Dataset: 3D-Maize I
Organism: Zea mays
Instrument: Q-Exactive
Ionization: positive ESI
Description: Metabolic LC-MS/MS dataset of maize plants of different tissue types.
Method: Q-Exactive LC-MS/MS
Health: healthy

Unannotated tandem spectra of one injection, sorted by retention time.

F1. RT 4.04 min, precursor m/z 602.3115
	602.3197,4
	528.2890,2
	527.2844,3
	457.2679,6
	456.2605,31
	455.2573,100
	395.0519,1
	370.2474,7
	353.2377,3
	352.2305,20
	335.2077,5
	326.2154,3
	309.8983,1
	309.1902,2
	295.2297,2
	277.2157,13
	273.1292,10
	272.1185,30
	231.0460,3
	216.0587,2
	209.1554,2
	191.1443,2
	173.1337,2
	172.0977,2
	171.1048,3
	170.0998,39
	165.1293,2
	162.0237,2
	161.1348,2
	149.1343,2
	121.1029,2
	111.0816,2
	95.0867,5
	93.0709,2
	83.0867,2
	81.0712,5

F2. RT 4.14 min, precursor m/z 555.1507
	555.1495,9
	333.0871,3
	332.0844,22
	331.0811,100
	329.0719,1
	317.0655,1
	316.0562,7
	315.0498,13
	287.0587,1
	270.0521,4
	177.0547,15
	169.0518,2
	147.0441,2
	145.0285,3

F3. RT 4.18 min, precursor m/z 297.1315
	297.1306,100
	283.8246,5
	250.9423,33
	232.9318,20
	216.9592,6
	176.9404,5
	133.0650,91
	107.0866,5
	95.0867,5
	89.0607,4
	87.0453,6
	84.9611,8
	81.0710,8

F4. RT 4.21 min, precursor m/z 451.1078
	435.2191,6
	434.2184,19
	433.2078,33
	419.0692,6
	261.0333,5
	219.0203,6
	217.1091,5
	199.1922,4
	198.0149,4
	178.0605,8
	177.0546,100
	177.0085,13
	156.0753,8
	155.0725,46
	146.0335,6
	145.0288,44
	121.1021,4
	117.0345,4
	109.0300,4
	84.9608,4

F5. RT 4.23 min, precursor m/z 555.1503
	555.1494,5
	333.0863,3
	332.0844,21
	331.0811,100
	316.0551,6
	315.0495,11
	270.0568,4
	177.0546,42
	169.0520,6
	147.0457,2
	145.0284,9
	109.0298,1

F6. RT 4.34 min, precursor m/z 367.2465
	367.2453,100
	202.1100,7
	199.0232,6
	123.1182,11
	90.9782,10
	81.0707,6

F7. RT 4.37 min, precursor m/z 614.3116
	540.2922,5
	539.2796,15
	469.2678,7
	468.2605,29
	467.2574,100
	400.1979,2
	399.1916,15
	398.1869,37
	398.1389,2
	382.2480,8
	364.2371,7
	307.2300,2
	297.1714,13
	296.1678,49
	296.1374,3
	275.2056,8
	271.1142,5
	270.1033,13
	264.1466,5
	255.0827,4
	233.0626,3
	231.0437,10
	216.0581,5
	173.1344,2
	168.0842,17
	147.1189,5
	145.1028,3
	131.0872,2
	121.1028,2
	119.0866,4
	114.0387,5
	109.0664,5
	107.0868,4
	100.0231,2
	95.0871,5
	81.0713,8

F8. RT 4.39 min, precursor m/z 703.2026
	472.2376,4
	460.1150,6
	459.1124,9
	436.2017,5
	392.8131,4
	332.0876,12
	331.0811,100
	329.0709,26
	315.0531,8
	226.1212,4
	212.8957,4
	179.0719,5
	177.0573,44
	153.0200,7
	147.0444,33
	145.0299,6
	113.9714,4

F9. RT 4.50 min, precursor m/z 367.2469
	367.2457,100
	296.2330,4
	275.2041,7
	123.1183,8
	107.0869,4
	91.0578,4
	90.9779,9
	88.0790,4
	81.0711,9

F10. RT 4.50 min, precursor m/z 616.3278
	541.3005,8
	488.4165,6
	479.4412,6
	470.2864,31
	469.2741,100
	366.2521,10
	277.2190,9
	273.1270,9
	272.1224,29
	231.0455,7
	170.0997,36
	147.1183,5
	81.0711,7

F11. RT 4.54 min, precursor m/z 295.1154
	254.1040,12
	250.9424,44
	232.9285,67
	176.9387,10
	172.0992,39
	158.9658,11
	149.0250,13
	133.0650,100
	90.9780,35
	87.0454,33
	84.9607,14
	83.0502,10

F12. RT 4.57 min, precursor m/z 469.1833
	469.1797,95
	441.8754,6
	404.0962,7
	319.1154,44
	254.8638,6
	200.0502,7
	172.0988,7
	137.1698,6
	134.0696,11
	133.0649,100

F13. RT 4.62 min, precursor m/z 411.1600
	411.1619,100
	301.1439,3
	238.2863,3
	226.2434,3
	202.1094,4
	143.0954,3
	133.0648,38
	130.1367,3
	123.1182,3
	119.0871,15
	87.0458,4

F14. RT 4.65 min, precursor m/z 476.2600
	298.1420,5
	297.1332,29
	280.1307,1
	279.1231,6
	151.0773,3
	134.0701,12
	133.0649,100
	129.0565,4
	111.0455,4
	107.0866,1
	105.0715,1
	83.0504,1
	81.0347,1

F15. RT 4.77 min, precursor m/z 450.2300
	435.2201,6
	434.2086,29
	433.2067,83
	389.1848,8
	264.8534,4
	217.1109,19
	173.0808,28
	156.0754,8
	155.0705,100
	134.0687,4
	133.0660,8
	111.0451,6
	95.0867,4

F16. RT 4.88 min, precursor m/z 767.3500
	701.3763,7
	700.7905,4
	700.3589,50
	699.3543,100
	653.1107,4
	577.5240,4
	537.3113,17
	519.5267,4
	437.2045,16
	406.2815,3
	276.2333,3
	233.9254,3
	195.0057,29

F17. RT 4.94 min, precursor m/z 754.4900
	439.2077,3
	438.1971,32
	437.1933,100
	437.1085,3
	184.0734,55
	125.0012,2
	86.0971,6

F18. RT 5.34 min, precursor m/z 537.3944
	537.3938,100
	262.7241,1
	251.2855,1
	204.0659,1
	184.0753,3
	183.1104,1
	168.9758,1

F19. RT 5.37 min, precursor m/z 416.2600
	399.2441,1
	327.2224,4
	327.1845,1
	263.2409,1
	246.1456,3
	245.1385,15
	228.1350,2
	227.1275,11
	174.1223,1
	173.1176,11
	156.1119,2
	155.1067,19
	155.0107,5
	135.1185,2
	133.1023,1
	127.0408,1
	121.1028,2
	119.0873,5
	109.1028,4
	109.0663,1
	101.0977,9
	98.9855,1
	95.0861,4
	93.0713,2
	91.0405,4
	84.0896,6
	83.0862,100
	81.0713,3

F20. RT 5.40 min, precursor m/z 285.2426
	267.2359,16
	251.2038,17
	249.2209,34
	239.2408,20
	237.1006,20
	231.2104,33
	223.2086,14
	221.2294,16
	171.0138,50
	165.1297,14
	161.1346,20
	155.0206,15
	151.1484,23
	149.1326,29
	147.1186,18
	137.1326,30
	135.1169,40
	133.1012,22
	125.1339,18
	125.0975,14
	123.1171,51
	121.1012,29
	119.0871,14
	111.1172,44
	109.1015,86
	107.0858,24
	105.0713,16
	99.0807,24
	97.1016,85
	97.0662,16
	95.0860,100
	93.0712,20
	85.1026,15
	85.0654,42
	83.0861,78
	81.0705,87

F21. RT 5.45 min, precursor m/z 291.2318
	273.2259,40
	255.2150,14
	187.1511,13
	186.1153,27
	175.1508,15
	173.1353,15
	172.0969,37
	171.1189,14
	163.1484,25
	161.1330,23
	159.1190,15
	149.1325,57
	147.1172,23
	145.1031,15
	137.0981,13
	135.1169,100
	135.0824,12
	133.1013,34
	131.0873,17
	123.1174,20
	121.1014,78
	119.0858,26
	113.0600,29
	109.1016,44
	109.0663,12
	107.0859,70
	105.0714,21
	97.1018,18
	95.0860,54
	93.0703,87
	91.0558,15
	87.0447,33
	85.0662,16
	83.0870,16
	81.0705,50
	79.0548,51

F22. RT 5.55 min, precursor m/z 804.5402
	804.5419,7
	747.5099,1
	746.4962,1
	745.4763,2
	665.5270,1
	623.5110,2
	622.4869,2
	621.4845,4
	185.0768,5
	184.0733,100
	146.9817,10
	125.0000,5
	104.1084,1
	95.0869,1
	86.0970,14
	81.0713,1

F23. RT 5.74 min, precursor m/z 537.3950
	537.3948,100
	369.2133,1

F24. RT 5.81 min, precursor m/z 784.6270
	766.6147,2
	645.4747,3
	613.4464,3
	605.5701,3
	604.5657,7
	588.5685,4
	587.5588,7
	586.5557,14
	574.5537,2
	342.3374,2
	280.2635,8
	277.1795,4
	263.2565,17
	262.2528,91
	250.2528,6
	245.2265,3
	233.2267,3
	186.0777,2
	185.0770,6
	184.0734,100
	137.0598,3
	135.1168,4
	133.1014,3
	125.0001,5
	121.1014,4
	119.0857,3
	109.1018,2
	107.0858,4
	105.0701,3
	95.0860,4
	94.0656,5
	93.0704,4
	91.0548,2
	86.0970,10
	81.0704,3
	79.0549,2

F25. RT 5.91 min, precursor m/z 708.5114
	665.4597,4
	664.4565,23
	663.4530,38
	609.3977,4
	608.3937,26
	607.3908,49
	597.4835,1
	553.3345,3
	552.3317,23
	551.3281,51
	497.2721,5
	496.2690,40
	495.2656,100
	441.2097,2
	440.2062,19
	439.2031,56
	384.1438,8
	383.1403,28
	328.0805,2
	327.0775,10
	134.9818,2

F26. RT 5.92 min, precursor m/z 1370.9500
	709.5142,3
	708.5108,7
	665.4586,2
	664.4570,27
	663.4533,70
	608.3945,15
	607.3911,42
	552.3314,13
	551.3283,46
	497.2715,2
	496.2689,28
	495.2656,100
	440.2062,12
	439.2032,52
	384.1440,4
	383.1404,18
	327.0770,5

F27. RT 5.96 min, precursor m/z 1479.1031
	655.6067,27
	654.6031,69
	638.6098,2
	637.5952,39
	636.5925,100
	636.4937,3
	619.5992,6
	618.5808,20
	600.5828,5
	356.3587,7
	298.2740,16
	281.2712,7
	280.2633,41
	280.2349,2
	263.2600,7
	263.2399,6
	262.2527,43
	250.2572,4
	245.2301,6
	184.0761,13
	149.1340,2
	147.1184,2
	135.1180,2
	133.1023,4
	121.1028,5
	119.0871,4
	109.1027,5
	107.0867,4
	97.1024,2
	95.0862,9
	93.0714,4
	91.0552,3
	90.0562,3
	83.0869,2
	81.0712,9
	79.0554,4

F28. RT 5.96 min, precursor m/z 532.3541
	516.3367,8
	515.3303,41
	460.2771,7
	459.2668,42
	404.2085,31
	403.2038,100
	348.1467,12
	347.1470,47
	329.2182,6
	291.0778,31
	281.0381,4
	261.2254,5
	190.8222,4
	152.9228,4
	143.0161,43
	121.1025,4
	115.0227,16
	115.0146,4
	109.1027,7
	95.0870,6
	89.0068,8
	77.0196,4

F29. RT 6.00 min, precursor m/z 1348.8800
	1081.1534,1
	886.1309,1
	687.4426,16
	686.4387,62
	685.4353,100
	664.4688,2
	663.4733,2
	607.3923,1
	575.5128,1
	574.5034,2
	573.4929,1
	552.3403,1
	551.3386,4
	498.2851,1
	497.2815,2
	496.2808,5
	495.2659,7
	440.2142,2
	439.2028,7
	412.1006,1
	383.1461,6
	327.0826,1
	257.0608,1

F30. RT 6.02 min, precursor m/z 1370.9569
	709.5135,4
	708.5107,7
	665.4606,3
	664.4566,32
	663.4531,73
	609.3940,2
	608.3939,19
	607.3909,49
	553.3348,1
	552.3317,20
	551.3282,56
	497.2719,3
	496.2689,30
	495.2656,100
	440.2064,12
	439.2031,47
	384.1440,4
	383.1404,17
	327.0771,5

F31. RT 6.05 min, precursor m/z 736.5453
	663.4669,26
	625.4432,7
	607.4017,12
	595.4842,9
	590.4609,9
	589.4539,11
	551.3425,26
	549.4988,36
	521.4471,11
	520.4464,39
	495.2632,45
	439.2126,21
	277.1815,10
	265.8457,6
	255.7265,6
	218.8817,6
	203.8076,8
	188.1003,6
	137.0607,9
	109.1027,10
	103.1159,5
	97.1024,6
	95.0869,14
	93.0712,7
	83.0867,7
	81.0710,9
	75.1004,100

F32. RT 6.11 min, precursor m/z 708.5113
	665.4600,5
	664.4569,22
	663.4532,39
	609.3978,5
	608.3939,26
	607.3908,49
	597.4836,3
	596.4751,1
	553.3336,4
	552.3315,24
	551.3282,54
	497.2720,5
	496.2690,41
	495.2657,100
	441.2087,2
	440.2063,17
	439.2032,51
	384.1438,7
	383.1404,25
	328.0826,2
	327.0776,9
	134.9817,4
	95.0858,1

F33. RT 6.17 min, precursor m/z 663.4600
	663.4554,8
	609.4076,3
	608.3945,20
	607.3903,32
	553.3471,3
	552.3309,25
	551.3281,57
	497.2816,4
	496.2693,37
	495.2658,100
	495.1970,4
	440.2068,18
	439.2032,59
	384.1447,10
	383.1405,45
	383.0965,2
	337.2793,3
	328.0873,4
	327.0776,21
	293.2161,4
	251.0495,1
	190.1105,3
	147.1182,1
	133.1024,1
	123.1179,1
	121.1021,2
	109.1026,1
	107.0865,1
	95.0860,5
	93.0711,1
	87.0929,1
	85.0773,1
	81.0713,4

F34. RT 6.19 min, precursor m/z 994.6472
	756.8286,3
	521.3597,19
	520.3552,63
	476.3095,9
	475.2975,37
	420.2464,13
	419.2339,40
	375.9426,3
	364.1758,21
	363.1720,100
	308.1173,10
	307.1090,57
	288.8541,2
	252.0539,4
	251.0466,19
	201.2302,2
	147.1559,2
	141.9846,2

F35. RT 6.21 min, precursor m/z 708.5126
	665.4681,2
	664.4562,30
	663.4523,55
	663.3484,3
	609.4116,4
	608.3947,33
	607.3912,63
	598.4943,4
	597.4865,8
	595.4819,1
	553.3385,3
	552.3310,22
	551.3282,55
	499.9510,1
	497.2804,4
	496.2694,41
	496.2018,2
	495.2657,100
	495.1961,4
	441.2162,1
	440.2070,18
	439.2035,52
	384.1459,7
	383.1408,27
	328.0867,2
	327.0782,11
	289.3026,1
	213.2564,1
	135.1186,2
	134.9819,9
	121.1021,2
	109.1022,2
	95.0870,4
	93.0709,1
	81.0711,2
	79.0556,1

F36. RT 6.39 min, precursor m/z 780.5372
	722.4838,1
	721.4739,3
	602.5891,1
	601.5844,2
	600.5688,4
	598.5004,2
	597.4846,4
	335.2642,2
	280.2679,2
	263.2564,6
	262.2528,25
	262.2268,1
	250.2574,2
	185.0770,6
	184.0733,100
	147.1183,1
	146.9818,9
	135.1177,1
	125.0000,5
	121.1028,2
	107.0870,1
	104.1083,1
	95.0861,3
	94.0666,2
	93.0713,2
	86.0970,13
	83.0869,1
	81.0706,3

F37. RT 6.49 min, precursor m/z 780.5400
	721.4922,2
	601.5852,2
	600.5703,3
	597.4985,2
	263.2570,3
	262.2527,16
	262.2277,1
	185.0777,4
	184.0734,100
	184.0507,3
	146.9817,7
	125.0000,4
	95.0869,2
	86.0970,12
	81.0712,2

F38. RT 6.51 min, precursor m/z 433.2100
	433.2061,31
	389.1891,12
	217.1113,14
	173.0834,20
	167.0727,4
	156.0757,14
	155.0704,100
	149.0249,6
	129.0564,4
	127.0764,4
	111.0459,11
	111.0388,2
	98.9856,6
	95.0864,3
	94.1122,2
	87.0453,4
	83.0867,3
	83.0504,3

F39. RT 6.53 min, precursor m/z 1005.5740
	968.7853,2
	939.6159,9
	938.5904,65
	937.5846,100
	682.3593,3
	681.3397,18
	659.3640,14
	617.9130,3
	519.2980,5
	497.3158,5
	421.1405,2
	405.1425,3
	347.0989,2
	289.0219,3
	243.7428,2
	105.1067,2
	97.0298,2
	85.0300,2

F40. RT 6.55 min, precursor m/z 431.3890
	431.3881,100
	389.1865,7
	356.2652,2
	346.0529,2
	305.2786,2
	258.1352,2
	226.9544,3
	217.1070,12
	173.0812,17
	169.0277,2
	167.0726,14
	166.0637,2
	155.0702,83
	129.0553,2
	127.0765,2
	120.0898,2
	111.1176,2
	111.0443,12
	107.0869,2
	101.0610,3
	95.0868,6
	90.9778,3
	87.0453,3
	83.0868,3
	83.0504,3
	81.0712,4
